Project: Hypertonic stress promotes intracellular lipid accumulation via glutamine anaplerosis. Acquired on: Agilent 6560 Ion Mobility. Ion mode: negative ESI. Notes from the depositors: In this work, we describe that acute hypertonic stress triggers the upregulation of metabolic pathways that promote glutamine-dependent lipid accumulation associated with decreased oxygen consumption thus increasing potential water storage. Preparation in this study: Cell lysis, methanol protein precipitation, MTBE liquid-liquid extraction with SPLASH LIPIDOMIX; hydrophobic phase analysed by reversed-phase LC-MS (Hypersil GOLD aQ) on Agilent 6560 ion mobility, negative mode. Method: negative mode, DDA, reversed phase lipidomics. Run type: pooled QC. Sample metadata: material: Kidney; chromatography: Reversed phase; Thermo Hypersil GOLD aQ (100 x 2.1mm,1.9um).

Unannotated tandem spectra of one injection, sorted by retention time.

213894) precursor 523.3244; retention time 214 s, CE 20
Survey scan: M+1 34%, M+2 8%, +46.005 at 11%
131.1592[10]|162.0527[13]|176.0493[11]|180.9404[31]|180.9890[84]|185.1576[12]|212.2134[100]|229.0600[9]|240.0163[46]|248.9980[50]|256.9854[26]|264.9920[20]|282.7365[12]|283.0345[47]|288.9924[90]|301.0056[71]|311.9969[20]|328.9750[67]|334.1785[11]|335.9988[28]|345.1234[23]|378.9777[50]|408.0135[9]|415.3781[22]|416.0037[56]|419.0137[36]|422.9980[68]|423.0418[9]|427.9287[43]|442.9754[44]|462.9587[41]|462.9973[32]|466.0290[58]|479.4794[11]|483.8133[18]|523.3229[17]

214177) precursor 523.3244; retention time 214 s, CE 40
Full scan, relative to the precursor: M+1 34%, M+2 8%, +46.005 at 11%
100.8937[8]|136.0740[13]|157.8535[6]|178.0107[7]|181.2117[7]|199.0303[6]|203.9902[63]|218.9845[73]|238.1761[6]|249.0201[39]|255.2497[8]|260.9897[44]|270.0020[82]|270.9811[43]|270.9978[19]|284.9920[39]|292.9831[100]|308.9822[95]|309.0520[6]|312.0092[7]|322.3680[9]|347.2440[38]|350.3866[7]|352.0415[7]|359.9231[32]|373.3929[6]|374.9939[16]|375.9855[52]|429.9728[22]|445.8992[9]|461.7484[9]|481.6516[12]|482.0713[8]|490.6973[8]|493.9295[6]|509.9828[6]

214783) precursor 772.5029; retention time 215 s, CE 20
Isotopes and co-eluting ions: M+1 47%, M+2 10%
226.9962[6]|311.1678[100]|312.1764[6]|398.9996[5]|527.0140[6]|546.9780[5]|640.8469[4]

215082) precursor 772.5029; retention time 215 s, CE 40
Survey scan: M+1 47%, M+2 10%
183.0136[4]|311.1690[100]|312.1739[6]|375.0005[6]|549.0161[4]

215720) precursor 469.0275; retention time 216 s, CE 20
113.0613[44]|125.0058[8]|146.9831[99]|147.0294[7]|185.8652[10]|196.2492[6]|202.8695[6]|239.0036[79]|239.9393[7]|266.9868[86]|278.9846[43]|283.2746[7]|290.7074[6]|293.9872[39]|303.3012[7]|305.0043[100]|310.8495[6]|312.9871[25]|313.9839[45]|319.1302[7]|320.1855[7]|324.1895[8]|329.3657[8]|343.2902[6]|346.2856[6]|388.8884[6]|395.4221[9]|397.1801[6]|397.2979[5]|408.9763[14]|429.4112[16]|429.9744[58]|430.0078[11]|434.7446[7]|440.1926[18]|444.0217[6]

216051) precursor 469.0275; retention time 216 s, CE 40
125.8897[7]|133.9934[13]|172.8990[5]|181.0100[100]|203.0029[54]|217.0054[44]|223.1296[7]|227.0253[10]|235.8318[9]|239.9943[47]|240.0291[5]|249.0065[88]|249.0477[13]|255.0034[55]|270.1877[6]|278.9904[63]|286.0433[13]|290.2126[6]|307.3289[6]|311.6776[7]|313.1894[11]|316.9793[88]|317.3687[9]|322.2556[7]|336.9772[78]|357.0823[6]|360.2560[14]|371.3404[6]|373.8570[9]|384.7850[7]|412.8096[5]|420.4172[7]|424.4434[46]|425.3432[10]|437.1547[6]|446.8909[6]

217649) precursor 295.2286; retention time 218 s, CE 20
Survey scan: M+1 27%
105.0378[4]|120.0302[9]|122.8962[6]|128.8758[5]|145.0965[5]|150.0419[8]|150.1826[5]|153.2014[32]|161.0330[65]|176.9954[8]|182.2099[6]|183.1446[82]|183.1667[11]|189.0115[16]|198.2218[5]|202.8546[10]|205.7817[7]|206.9504[5]|217.1255[5]|220.2770[4]|223.0362[7]|228.7895[9]|230.0058[30]|240.7909[5]|244.1908[5]|254.8320[5]|258.8506[11]|260.9568[5]|262.9839[6]|268.0240[28]|272.8167[5]|273.1489[7]|277.2169[100]|286.1727[9]|290.8141[8]|291.9120[5]

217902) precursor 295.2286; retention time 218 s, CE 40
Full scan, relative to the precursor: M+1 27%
106.8782[5]|118.1030[6]|129.9996[100]|130.0467[6]|131.9753[5]|141.8525[8]|145.0882[5]|147.0504[7]|150.0846[6]|161.0363[9]|161.1555[7]|175.1049[17]|177.1213[11]|183.8986[11]|184.0307[5]|186.2256[6]|201.0562[8]|203.9753[8]|209.1913[5]|211.8759[7]|222.8000[6]|225.1857[13]|226.7902[14]|231.9874[5]|233.2388[6]|243.9471[9]|253.7467[6]|254.8444[5]|262.1501[7]|271.9437[7]|284.0095[8]|293.3572[5]

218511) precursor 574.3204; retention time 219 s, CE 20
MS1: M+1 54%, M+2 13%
112.9858[100]|113.9863[6]|214.0493[6]|232.9805[6]|238.9904[6]|252.9682[5]|311.0908[7]|319.2053[6]|334.0202[9]|360.9957[7]|390.9782[7]|435.0012[6]

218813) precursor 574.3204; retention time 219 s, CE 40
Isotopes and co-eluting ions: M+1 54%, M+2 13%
101.0262[29]|112.9848[100]|116.9949[12]|133.1008[21]|146.0499[30]|220.9863[22]|223.9927[21]|294.9734[8]|302.9830[17]|302.9999[22]|305.0094[6]|312.9826[19]|336.8864[7]|338.9964[26]|340.9973[9]|341.0279[14]|344.7604[4]|348.9922[10]|362.2483[4]|364.9810[5]|366.9782[21]|372.9930[5]|374.0046[8]|377.9726[16]|414.9772[13]|445.9946[5]|483.6581[5]|492.2233[5]|514.9795[17]

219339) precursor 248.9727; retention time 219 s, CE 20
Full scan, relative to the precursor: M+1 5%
101.1313[2]|106.0174[2]|116.8858[2]|130.1577[2]|138.9974[2]|141.9105[2]|143.0405[24]|145.0672[1]|145.9493[3]|158.8029[4]|160.9990[35]|182.9855[32]|191.9818[1]|198.2365[2]|225.9010[9]|248.9721[100]

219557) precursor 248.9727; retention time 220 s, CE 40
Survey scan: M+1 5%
102.0283[33]|114.1242[100]|122.0920[20]|130.0428[26]|133.8202[24]|134.8964[20]|134.9327[29]|136.0091[33]|155.8029[46]|179.9549[46]|187.9757[46]|195.9425[17]|204.2187[62]|222.1233[20]|247.3084[62]

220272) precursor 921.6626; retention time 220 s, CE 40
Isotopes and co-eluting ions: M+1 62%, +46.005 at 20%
113.0512[89]|159.0309[50]|178.0524[8]|224.9991[100]|241.2227[10]|307.1278[9]|309.7319[10]|352.0937[24]|355.0092[9]|355.9691[96]|378.0034[18]|417.9045[20]|417.9278[7]|489.9813[21]|522.0114[75]|541.6707[18]|542.0296[49]|546.0383[15]|553.0085[50]|567.7313[6]|577.9677[65]|657.0286[14]|659.0193[65]|670.0280[61]|671.9592[11]|676.3734[12]|695.3755[11]|721.0125[46]|737.9827[13]|746.7048[10]|808.0233[7]|844.4135[43]|863.9161[32]|881.0762[13]|890.5339[11]|897.7383[7]

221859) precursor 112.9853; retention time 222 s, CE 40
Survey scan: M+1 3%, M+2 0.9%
104.9142[82]|111.2165[100]

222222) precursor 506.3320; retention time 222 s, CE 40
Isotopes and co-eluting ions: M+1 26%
217.9460[65]|399.3657[100]

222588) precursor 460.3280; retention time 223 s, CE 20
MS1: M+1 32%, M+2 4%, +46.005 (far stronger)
101.0249[100]|146.7304[4]|388.6350[15]

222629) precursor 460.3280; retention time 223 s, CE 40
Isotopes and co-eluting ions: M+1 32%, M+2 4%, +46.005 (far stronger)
332.9852[100]|411.3208[8]

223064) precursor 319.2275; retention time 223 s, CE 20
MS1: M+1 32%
125.9715[6]|156.9036[7]|180.9965[52]|217.8433[5]|226.0630[7]|247.1225[6]|257.2354[100]|269.7303[8]|296.8158[8]

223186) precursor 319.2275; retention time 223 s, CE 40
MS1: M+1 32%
103.9283[7]|116.9234[7]|118.8826[8]|126.9217[11]|144.9835[44]|146.1817[5]|152.9975[100]|219.0560[30]|227.2512[5]|244.8432[13]|247.2428[14]|260.8169[7]|281.7086[16]|284.2468[22]|290.0677[6]|302.2305[6]

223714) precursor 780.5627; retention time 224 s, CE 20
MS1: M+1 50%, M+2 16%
167.1055[16]|168.1095[5]|219.1394[7]|243.0803[9]|257.2268[19]|275.2350[5]|301.2198[10]|313.7120[9]|319.2269[100]|320.2285[6]|399.9856[5]|484.9996[4]|612.9902[7]|636.9903[7]|641.0085[6]|671.0114[5]

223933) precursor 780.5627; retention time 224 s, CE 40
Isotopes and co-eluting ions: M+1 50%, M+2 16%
121.1005[44]|154.1407[15]|167.1034[67]|170.9996[29]|207.1374[47]|214.9928[52]|223.1401[12]|235.8905[11]|263.0131[4]|301.2112[47]|311.1605[14]|319.1922[25]|319.2257[100]|319.7951[9]|320.2246[11]|345.0161[49]|369.0593[14]|396.9655[27]|416.9902[8]|417.0446[14]|427.6983[6]|442.0375[7]|451.0016[11]|472.9799[14]|474.9756[7]|476.9856[6]|483.4081[4]|485.0051[32]|485.9932[9]|488.9915[10]|550.9999[22]|575.0032[14]|576.2542[11]|662.0384[38]|680.0237[15]|721.0217[7]

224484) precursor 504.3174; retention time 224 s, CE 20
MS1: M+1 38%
101.8669[11]|105.9651[10]|110.0464[9]|112.9849[100]|115.1184[6]|119.0684[11]|122.1385[5]|126.8982[22]|130.1459[14]|173.9979[23]|180.1835[5]|222.2217[6]|246.9935[45]|247.2045[7]|271.1021[6]|277.2137[60]|285.2794[8]|286.9929[42]|287.9814[66]|311.0703[7]|339.8076[9]|344.9864[12]|357.2815[41]|357.8908[6]|361.3522[11]|363.7221[8]|367.6667[6]|369.1060[6]|380.8131[8]|411.1798[12]|417.0017[33]|417.7979[8]|429.4879[59]|442.1376[6]|452.2130[6]|476.9477[6]

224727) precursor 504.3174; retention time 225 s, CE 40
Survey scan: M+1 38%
132.0287[4]|135.0027[94]|144.1015[5]|161.9288[4]|165.0896[14]|173.9383[8]|190.9667[12]|193.1348[7]|198.9812[7]|215.0257[25]|224.9967[62]|230.1641[7]|239.0784[8]|243.0017[100]|243.0231[25]|249.7196[20]|264.7912[4]|264.9868[56]|267.1835[9]|274.9629[7]|284.9037[5]|290.9916[32]|299.0897[7]|305.2480[8]|314.2054[7]|317.9822[17]|318.3665[6]|341.9838[5]|345.9945[5]|352.3022[16]|370.4498[5]|381.1320[8]|424.9777[41]|433.7520[5]|448.2295[5]|454.6784[5]

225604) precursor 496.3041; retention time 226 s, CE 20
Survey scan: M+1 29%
108.8515[7]|142.1093[5]|145.8210[7]|155.9548[15]|158.0589[13]|168.9085[8]|209.1972[25]|225.2485[6]|240.9042[5]|240.9723[100]|248.3031[7]|271.7639[6]|276.2154[6]|283.0055[33]|283.0991[6]|284.9800[42]|308.0163[16]|318.8135[5]|322.9613[7]|326.7650[5]|371.6831[13]|375.3239[11]|389.7871[11]|397.0138[13]|406.0635[5]|432.1461[10]|436.2320[7]|458.8617[6]|460.0541[10]|461.0688[5]|463.1241[8]|470.7947[22]|470.9682[8]|491.6527[9]

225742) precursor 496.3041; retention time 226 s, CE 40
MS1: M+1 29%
137.8276[8]|173.1460[10]|231.9344[10]|236.9952[100]|238.2995[5]|249.0136[60]|258.9961[33]|334.0084[23]|351.4025[4]|405.2372[4]|406.8334[9]|422.8944[9]|443.7679[13]|460.2480[4]

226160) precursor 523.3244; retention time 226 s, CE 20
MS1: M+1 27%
114.0317[13]|157.9048[13]|159.0305[70]|168.9356[15]|173.1414[7]|181.9238[25]|185.0083[7]|205.0492[31]|238.8204[15]|238.9386[32]|239.2021[100]|243.2735[12]|262.9388[18]|269.1482[12]|271.3200[12]|282.8301[34]|293.7682[11]|302.1761[12]|321.0958[13]|348.3850[51]|410.3624[40]|412.0968[19]|426.2543[10]|456.3851[15]|462.9819[88]|494.4241[24]

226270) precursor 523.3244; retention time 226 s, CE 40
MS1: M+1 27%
110.0123[10]|130.0864[77]|144.8537[12]|181.1599[15]|184.9747[50]|189.1836[21]|221.9678[21]|223.0055[100]|234.1649[63]|262.9500[29]|265.8615[46]|295.0031[67]|357.8711[15]|390.3845[17]|450.7725[27]|509.2058[23]|513.1360[33]|514.9175[19]

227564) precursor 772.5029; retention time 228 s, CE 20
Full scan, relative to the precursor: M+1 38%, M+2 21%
311.1685[100]|312.1696[5]

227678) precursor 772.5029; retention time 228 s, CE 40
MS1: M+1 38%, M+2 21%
233.0363[5]|311.1683[100]|430.0079[5]|447.0135[4]

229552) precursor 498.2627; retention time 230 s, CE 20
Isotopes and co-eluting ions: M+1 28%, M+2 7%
143.1266[6]|179.1043[54]|203.1757[33]|257.2208[66]|257.2701[4]|283.0380[65]|301.2490[44]|309.0016[100]|325.3022[6]|349.2160[10]|356.7670[5]|386.1633[4]|392.0487[5]|444.0144[4]

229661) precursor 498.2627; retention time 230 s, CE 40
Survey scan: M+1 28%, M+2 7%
173.8604[5]|191.9653[5]|212.9146[5]|229.1952[78]|229.2365[6]|240.0955[41]|241.1481[100]|254.7223[5]|272.2944[6]|289.9433[5]|442.9454[4]|447.3540[4]|478.3762[5]

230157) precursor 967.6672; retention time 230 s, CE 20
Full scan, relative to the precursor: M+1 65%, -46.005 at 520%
460.3278[52]|506.3332[100]|507.3365[5]

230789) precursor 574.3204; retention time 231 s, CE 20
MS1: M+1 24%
112.9847[100]

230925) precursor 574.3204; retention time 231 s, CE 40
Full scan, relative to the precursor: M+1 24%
112.9877[100]|125.9607[6]|151.0223[8]|178.9949[4]|248.0103[10]|249.0155[10]|254.9786[5]|301.9963[6]|304.9754[20]|330.9955[10]|357.9581[14]|427.9796[5]

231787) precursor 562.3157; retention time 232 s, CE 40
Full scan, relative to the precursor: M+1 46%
111.0763[70]|112.9861[48]|154.8814[20]|179.8990[9]|192.2130[13]|196.1958[9]|246.9194[13]|248.0096[39]|248.0306[8]|250.0842[100]|264.0055[26]|264.9850[59]|265.0070[9]|277.8298[22]|291.2471[10]|291.3598[15]|294.9872[13]|301.6988[7]|306.1719[10]|320.0005[44]|321.0029[11]|321.3320[10]|345.9836[34]|355.8942[8]|359.0016[55]|373.2388[12]|380.2298[10]|388.7239[19]|393.9796[53]|470.5305[8]|478.7413[16]|481.5829[8]|502.8865[8]|503.8693[9]|512.0892[25]|534.3881[98]

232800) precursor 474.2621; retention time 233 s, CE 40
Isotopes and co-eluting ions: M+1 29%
100.0330[7]|112.8637[11]|120.9868[47]|136.8457[22]|138.0601[100]|157.9541[40]|169.9947[13]|180.1315[7]|195.9848[6]|203.2163[13]|211.8607[6]|250.7153[8]|254.9998[28]|266.9283[11]|272.9892[24]|273.2600[37]|289.1446[8]|319.9070[8]|328.7161[7]|330.9260[6]|337.0383[15]|351.7676[9]|365.8271[8]|366.1330[8]|383.8450[9]|396.9479[87]|399.7271[8]|407.9854[13]|412.1548[8]|413.0576[13]|428.0782[7]|433.8752[6]|452.3683[9]|453.7225[14]|456.3182[6]|466.2568[8]

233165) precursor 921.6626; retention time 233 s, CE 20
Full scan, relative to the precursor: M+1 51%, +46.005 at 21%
161.0452[7]|459.2561[20]|460.3302[100]|460.3751[5]|567.0129[27]

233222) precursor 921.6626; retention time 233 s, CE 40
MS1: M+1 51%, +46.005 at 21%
113.0254[100]|113.0463[9]|159.0265[24]|269.1719[65]|313.8358[6]|337.0041[11]|414.9790[31]|460.7703[5]|477.9885[4]|486.0360[27]|800.9924[21]

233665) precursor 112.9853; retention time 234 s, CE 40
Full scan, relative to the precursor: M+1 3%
103.5510[100]

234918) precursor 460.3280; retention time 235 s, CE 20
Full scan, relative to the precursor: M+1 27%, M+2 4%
254.0016[100]|272.9945[66]
